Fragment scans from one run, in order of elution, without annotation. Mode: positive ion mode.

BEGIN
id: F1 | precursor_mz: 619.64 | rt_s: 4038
#m/z|abundance
561.643|5
563.582|4
577.613|4
583.612|16
592.740|4
601.616|100
602.628|6
END

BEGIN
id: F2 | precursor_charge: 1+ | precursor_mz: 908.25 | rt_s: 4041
#m/z|abundance
184.061|11
221.110|6
266.993|9
268.078|3
268.995|4
281.059|15
282.089|6
283.130|6
295.093|3
325.149|4
341.030|33
342.025|15
343.041|18
355.089|60
356.089|33
357.097|35
359.011|4
429.105|100
430.151|63
431.115|90
503.215|5
504.144|4
505.176|6
524.769|4
653.206|4
889.957|6
891.186|16
END

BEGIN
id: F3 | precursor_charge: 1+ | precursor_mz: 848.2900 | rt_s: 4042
#m/z|abundance
124.999|3
147.065|10
149.044|27
151.041|3
167.056|3
184.073|100
185.077|12
186.077|3
207.032|11
221.084|60
222.084|14
223.080|13
225.042|36
226.042|7
227.038|6
239.094|20
240.095|4
241.091|4
281.050|19
282.050|7
283.048|6
295.102|12
296.102|4
297.099|5
299.061|14
300.060|5
301.057|6
355.068|4
END

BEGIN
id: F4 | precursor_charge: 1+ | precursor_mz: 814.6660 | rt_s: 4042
#m/z|abundance
95.085|12
97.101|8
109.101|9
111.116|3
121.101|4
123.116|5
124.999|8
135.117|4
184.073|100
185.077|8
257.247|4
266.284|4
294.315|8
313.273|39
339.288|16
341.304|5
378.409|4
392.292|5
395.351|5
404.424|9
423.382|23
451.413|11
502.400|6
END

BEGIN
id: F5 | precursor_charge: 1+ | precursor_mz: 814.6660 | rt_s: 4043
#m/z|abundance
184.065|14
313.352|10
339.305|6
364.266|26
392.316|52
395.324|4
420.323|13
423.391|20
448.341|5
451.428|13
474.393|10
476.401|42
495.451|5
502.434|100
629.594|23
673.660|10
795.974|8
796.759|38
END

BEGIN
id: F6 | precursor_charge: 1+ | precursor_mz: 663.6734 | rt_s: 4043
#m/z|abundance
439.202|17
495.264|100
551.327|59
607.390|19
END

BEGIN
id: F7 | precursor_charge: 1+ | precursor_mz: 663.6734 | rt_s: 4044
#m/z|abundance
551.364|14
607.446|100
645.693|21
646.741|5
END

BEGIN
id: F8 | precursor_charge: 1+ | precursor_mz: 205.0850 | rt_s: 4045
#m/z|abundance
109.101|53
129.119|53
137.857|40
149.131|100
165.913|45
174.037|45
205.088|72
END

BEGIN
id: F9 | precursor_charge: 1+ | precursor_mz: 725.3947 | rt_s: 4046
#m/z|abundance
339.984|24
351.325|100
361.442|4
362.251|5
364.216|27
365.191|17
454.395|5
468.506|4
481.480|5
482.481|3
516.602|20
524.662|7
578.449|4
608.733|3
613.522|6
623.548|10
626.648|3
627.572|5
666.577|4
667.720|5
668.625|4
669.556|25
697.732|6
706.774|30
707.690|69
708.451|60
END

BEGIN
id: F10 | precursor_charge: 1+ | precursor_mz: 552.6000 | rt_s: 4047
#m/z|abundance
296.362|40
297.357|13
314.358|86
496.445|9
533.661|61
534.687|100
535.664|52
END

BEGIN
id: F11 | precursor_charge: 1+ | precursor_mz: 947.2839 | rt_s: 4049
#m/z|abundance
599.425|14
607.603|8
611.467|8
613.530|11
615.564|12
616.502|7
637.525|8
647.540|8
649.373|12
663.639|7
759.909|8
763.764|9
812.365|8
829.642|7
837.895|8
859.833|8
865.915|9
875.793|15
876.824|9
883.916|19
884.828|9
887.449|35
888.861|16
889.816|7
893.846|17
894.859|14
897.808|9
901.897|8
910.939|24
911.943|30
912.885|11
928.917|100
929.921|62
930.776|11
937.828|11
938.773|10
END

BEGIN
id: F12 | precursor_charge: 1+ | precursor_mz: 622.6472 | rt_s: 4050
#m/z|abundance
95.085|2
97.101|1
109.101|2
111.116|1
123.116|3
267.267|9
280.300|2
284.294|2
298.310|19
312.325|5
323.330|7
340.355|1
354.372|10
368.388|2
548.612|2
587.612|1
604.637|39
622.647|100
END

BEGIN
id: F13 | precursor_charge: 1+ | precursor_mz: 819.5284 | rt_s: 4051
#m/z|abundance
184.039|11
321.923|17
445.456|54
463.420|100
634.623|7
678.760|3
800.888|5
801.935|14
802.584|11
END

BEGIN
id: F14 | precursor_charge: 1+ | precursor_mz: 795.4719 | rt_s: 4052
#m/z|abundance
184.074|6
339.925|14
393.403|5
403.410|44
421.405|100
653.576|3
654.550|9
739.654|6
776.958|8
777.783|17
778.454|22
END

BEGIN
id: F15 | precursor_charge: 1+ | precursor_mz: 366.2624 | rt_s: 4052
#m/z|abundance
94.887|40
113.092|39
120.011|41
197.058|100
244.729|44
334.915|51
335.409|34
341.049|44
END

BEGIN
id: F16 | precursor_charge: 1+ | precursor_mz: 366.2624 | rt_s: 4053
#m/z|abundance
110.082|10
139.117|7
143.097|4
145.169|6
156.170|7
166.983|10
219.097|19
221.276|8
226.109|8
241.294|9
248.079|4
254.314|10
255.124|9
265.149|10
268.322|18
275.206|4
282.347|16
284.766|4
292.295|4
305.100|5
306.187|7
307.139|5
308.303|8
309.148|25
311.346|12
320.282|10
322.355|15
323.337|5
330.315|10
331.399|10
339.327|18
340.106|7
348.428|100
349.404|66
357.880|4
364.124|4
END

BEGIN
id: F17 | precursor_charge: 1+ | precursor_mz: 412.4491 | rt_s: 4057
#m/z|abundance
283.345|54
284.330|36
300.340|100
301.013|4
END

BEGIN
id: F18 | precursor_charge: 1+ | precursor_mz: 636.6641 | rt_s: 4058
#m/z|abundance
267.228|10
268.266|7
277.340|4
278.249|4
281.268|6
295.323|8
296.253|14
297.279|5
309.309|9
314.326|4
324.344|4
337.382|10
340.387|13
352.397|10
353.359|4
370.425|5
576.692|6
580.608|8
590.613|9
600.714|4
601.654|18
602.644|4
618.695|100
619.623|54
END

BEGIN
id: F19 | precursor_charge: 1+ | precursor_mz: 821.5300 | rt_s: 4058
#m/z|abundance
184.098|4
322.055|12
323.030|9
324.052|9
362.427|3
391.378|4
445.520|42
446.650|30
447.496|50
462.806|7
463.503|67
464.521|53
465.464|100
522.233|4
524.376|4
566.779|3
636.724|4
680.642|5
734.152|4
762.745|8
763.829|4
765.671|5
783.765|4
786.027|5
802.359|3
803.729|48
804.593|55
807.141|3
END

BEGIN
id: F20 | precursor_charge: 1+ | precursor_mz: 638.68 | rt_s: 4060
#m/z|abundance
283.290|3
314.382|3
541.630|3
559.633|5
562.647|4
563.649|8
564.724|4
576.688|5
577.670|6
578.763|4
582.500|4
583.451|7
585.713|3
592.677|8
602.764|6
603.768|21
620.661|100
621.667|52
629.990|3
END

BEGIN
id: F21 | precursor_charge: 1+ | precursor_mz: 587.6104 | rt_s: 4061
#m/z|abundance
123.140|3
149.166|3
151.094|3
167.103|11
177.152|4
191.158|14
233.179|3
529.547|8
530.612|3
531.388|6
543.660|3
551.590|9
569.572|100
570.599|6
END

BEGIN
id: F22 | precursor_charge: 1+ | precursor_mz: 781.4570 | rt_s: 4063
#m/z|abundance
339.968|14
389.405|40
392.423|5
393.348|3
407.431|100
725.759|10
762.905|8
764.240|47
END

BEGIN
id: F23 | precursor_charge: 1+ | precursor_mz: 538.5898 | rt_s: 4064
#m/z|abundance
272.303|7
296.320|26
300.317|16
520.636|100
521.611|47
END

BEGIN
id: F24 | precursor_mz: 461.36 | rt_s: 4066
#m/z|abundance
85.113|41
99.101|46
113.093|7
141.113|85
149.057|12
155.114|66
167.055|4
289.080|100
303.136|89
307.229|40
321.173|35
443.526|27
444.477|4
END

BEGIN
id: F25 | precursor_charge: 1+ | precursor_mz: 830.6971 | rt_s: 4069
#m/z|abundance
184.062|100
689.674|13
812.895|7
END

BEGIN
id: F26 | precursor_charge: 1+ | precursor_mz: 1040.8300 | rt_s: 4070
#m/z|abundance
309.382|10
493.546|7
577.571|6
579.644|6
604.479|5
605.701|8
606.685|5
652.674|5
672.434|4
674.739|4
680.697|6
686.640|6
772.716|5
843.086|5
851.633|5
854.860|6
866.992|5
899.930|5
905.776|6
921.823|5
924.018|4
925.062|5
928.964|5
953.092|12
967.097|5
979.176|4
981.044|21
981.837|5
983.060|9
986.279|6
987.031|4
1005.954|24
1015.046|4
1022.876|100
1024.034|21
1032.311|14
END

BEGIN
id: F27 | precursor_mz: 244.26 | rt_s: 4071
#m/z|abundance
171.112|5
183.980|9
185.126|4
186.028|3
187.224|3
198.156|6
202.214|6
226.226|100
244.263|99
END

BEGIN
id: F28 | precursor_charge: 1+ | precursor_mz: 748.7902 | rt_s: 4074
#m/z|abundance
184.028|37
339.356|4
364.238|12
385.322|4
449.431|5
563.611|3
605.630|3
607.628|8
675.700|2
685.611|4
688.656|4
690.692|6
692.687|4
701.792|9
703.768|3
712.787|5
713.684|16
716.734|3
730.709|50
731.728|74
748.786|100
END

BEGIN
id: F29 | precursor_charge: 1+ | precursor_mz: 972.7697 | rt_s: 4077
#m/z|abundance
227.153|5
327.278|4
353.286|12
355.261|13
381.248|8
383.263|16
397.366|4
399.253|9
411.434|4
415.421|5
437.393|17
438.413|8
439.425|43
465.420|12
467.406|100
483.407|27
495.425|6
511.491|5
515.528|4
525.507|3
557.441|6
579.593|3
599.685|3
609.549|24
637.560|10
653.672|4
671.546|6
672.619|6
770.683|10
784.801|3
796.693|17
814.719|21
830.757|11
858.657|6
938.791|14
955.113|6
END

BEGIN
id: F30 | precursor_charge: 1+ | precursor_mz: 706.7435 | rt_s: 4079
#m/z|abundance
184.039|31
486.548|4
565.688|4
580.419|5
590.760|6
643.789|5
646.728|8
648.740|10
650.732|5
670.812|9
671.719|7
674.831|6
687.867|6
688.766|100
689.725|76
END

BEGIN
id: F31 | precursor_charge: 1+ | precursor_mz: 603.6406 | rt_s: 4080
#m/z|abundance
135.079|2
137.104|2
149.136|2
151.124|3
163.213|1
165.165|3
179.180|2
193.205|2
207.186|2
225.258|1
247.229|5
265.262|19
309.343|2
321.313|6
351.323|3
365.342|2
393.434|3
435.476|3
449.457|1
463.462|2
477.532|2
505.493|1
519.709|4
529.616|6
533.572|1
543.663|2
545.584|5
547.582|3
557.743|2
561.629|4
567.665|3
584.963|4
585.686|40
586.652|2
603.644|100
END

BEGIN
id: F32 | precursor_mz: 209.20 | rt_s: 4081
#m/z|abundance
139.098|12
149.073|100
167.013|45
182.207|8
191.058|81
END

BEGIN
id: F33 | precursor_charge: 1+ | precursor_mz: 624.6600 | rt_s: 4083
#m/z|abundance
267.304|57
268.323|55
269.297|9
296.346|24
323.403|74
324.398|100
325.366|18
356.419|17
368.451|11
494.679|7
508.588|9
522.635|14
536.640|10
568.644|6
588.695|5
589.757|14
605.711|19
606.752|77
607.689|32
END

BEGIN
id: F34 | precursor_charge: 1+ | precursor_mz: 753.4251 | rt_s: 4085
#m/z|abundance
340.026|5
361.304|9
379.350|26
392.374|4
393.354|3
641.563|8
695.629|6
696.608|35
697.577|100
734.716|6
735.724|14
736.397|8
END

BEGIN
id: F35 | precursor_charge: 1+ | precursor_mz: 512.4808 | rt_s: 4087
#m/z|abundance
300.352|100
END

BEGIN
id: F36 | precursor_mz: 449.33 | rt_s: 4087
#m/z|abundance
100.126|19
100.995|7
123.150|8
137.068|5
139.168|6
141.121|98
149.180|5
151.125|7
165.131|9
249.169|4
289.124|48
290.126|65
291.133|100
295.363|3
306.871|4
308.125|36
309.245|32
337.194|3
347.316|5
351.217|6
371.294|6
373.413|5
376.242|5
377.016|6
379.433|3
403.497|8
431.390|92
432.405|14
440.877|4
END

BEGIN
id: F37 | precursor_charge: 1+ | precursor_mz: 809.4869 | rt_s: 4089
#m/z|abundance
340.005|14
417.418|46
435.429|100
792.297|21
END

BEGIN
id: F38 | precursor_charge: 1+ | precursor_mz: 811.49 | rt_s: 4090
#m/z|abundance
184.066|10
339.999|18
340.979|7
342.074|11
417.423|47
418.446|46
419.465|33
435.412|81
436.493|100
437.473|67
751.639|3
753.816|3
792.701|14
793.584|38
794.464|30
END

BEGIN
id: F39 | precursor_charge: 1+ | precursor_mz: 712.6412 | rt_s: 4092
#m/z|abundance
439.371|47
467.412|100
495.421|99
523.439|4
END

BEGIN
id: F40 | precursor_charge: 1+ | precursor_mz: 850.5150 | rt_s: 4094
#m/z|abundance
184.032|57
467.456|11
493.500|9
495.486|44
523.533|9
549.545|29
551.572|22
563.555|13
565.537|13
566.498|9
576.519|29
577.594|51
579.737|14
606.728|11
607.734|8
633.785|19
661.842|27
663.638|9
665.699|24
678.768|8
709.771|18
764.893|10
769.991|11
773.705|13
791.241|20
793.845|10
794.741|59
797.888|9
807.771|10
815.184|14
815.907|55
820.811|11
832.148|41
832.912|100
833.812|52
841.818|22
END

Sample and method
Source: Homo sapiens
Instrument: LTQ Orbitrap Velos
Preparation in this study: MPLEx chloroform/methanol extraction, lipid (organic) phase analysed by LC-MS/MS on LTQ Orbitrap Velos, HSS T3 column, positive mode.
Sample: material: primary human microvascular endothelial cells; method: lipidomics, positive mode, HSS T3 column, LTQ Orbitrap Velos; treatment: icMERS-CoV infection; extract: MPLEx chloroform phase (lipids); time: 12 h
Study: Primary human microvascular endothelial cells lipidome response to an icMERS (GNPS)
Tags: omics, lipidomics, MERS-CoV
